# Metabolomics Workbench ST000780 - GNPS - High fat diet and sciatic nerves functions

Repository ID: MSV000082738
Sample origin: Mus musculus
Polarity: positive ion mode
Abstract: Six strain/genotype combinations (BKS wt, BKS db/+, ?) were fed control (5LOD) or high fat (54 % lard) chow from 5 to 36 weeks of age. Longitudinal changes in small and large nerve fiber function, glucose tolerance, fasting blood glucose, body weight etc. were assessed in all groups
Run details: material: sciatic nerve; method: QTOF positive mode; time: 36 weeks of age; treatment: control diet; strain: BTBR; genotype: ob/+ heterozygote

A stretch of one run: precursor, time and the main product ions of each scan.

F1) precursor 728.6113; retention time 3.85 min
339.2908 <100>
549.4547 <58>
370.3016 <57>
390.2774 <49>
587.5398 <31>
399.2972 <23>
613.5521 <15>
710.5855 <12>
711.5434 <9>
630.6202 <7>

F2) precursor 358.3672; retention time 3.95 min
358.3682 <100>
341.0939 <12>
340.3562 <5>
256.9630 <2>
229.0448 <1>
106.0877 <1>
88.0788 <1>
152.0617 <1>
265.0606 <1>
296.3204 <1>

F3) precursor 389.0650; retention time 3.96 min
195.0362 <100>
116.9687 <31>
371.0555 <18>
389.0655 <7>
134.9786 <5>

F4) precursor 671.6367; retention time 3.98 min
336.3302 <100>
319.3001 <61>
336.3102 <30>
301.2899 <19>
156.1325 <14>
59.0685 <10>
59.0612 <10>
109.0990 <6>
336.2661 <5>

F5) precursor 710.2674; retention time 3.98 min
710.2713 <100>
100.1130 <21>
537.0215 <5>
537.0058 <5>
599.0294 <3>
586.2245 <3>
135.0616 <3>
309.1938 <2>
135.0856 <1>
55.0583 <1>

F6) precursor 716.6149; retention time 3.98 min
358.3079 <100>
381.2978 <39>
601.5461 <4>

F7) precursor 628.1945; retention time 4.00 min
371.1025 <100>
355.0707 <90>
628.1947 <50>
445.1201 <27>
223.0639 <23>
281.0518 <19>
266.9996 <19>
341.0191 <17>
429.0901 <15>
297.0826 <9>

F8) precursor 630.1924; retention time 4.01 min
630.1921 <100>
373.1000 <99>
357.0683 <86>
371.1010 <51>
355.0694 <49>
372.1020 <33>
447.1195 <31>
356.0707 <29>
223.0640 <22>
431.0864 <18>

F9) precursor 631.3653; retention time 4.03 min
374.1010 <100>
357.0686 <85>
631.3737 <85>
358.0698 <83>
372.1028 <73>
373.1000 <72>
356.0701 <68>
448.1180 <38>
371.1019 <34>
355.0702 <31>

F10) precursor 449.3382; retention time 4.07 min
59.0623 <100>
449.3396 <98>
414.3319 <15>
195.0358 <5>
368.3457 <5>

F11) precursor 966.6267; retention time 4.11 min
966.6277 <100>
259.1691 <50>
875.5278 <16>
931.5861 <10>
913.5729 <7>
857.5229 <6>
931.6235 <4>
875.5682 <3>
895.5699 <3>
819.4722 <2>

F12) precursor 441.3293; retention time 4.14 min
383.3097 <100>
304.2939 <46>
354.3411 <23>
424.2456 <18>
175.0486 <16>
260.9536 <14>
424.3371 <13>
318.8953 <11>
195.0361 <11>
381.0189 <10>
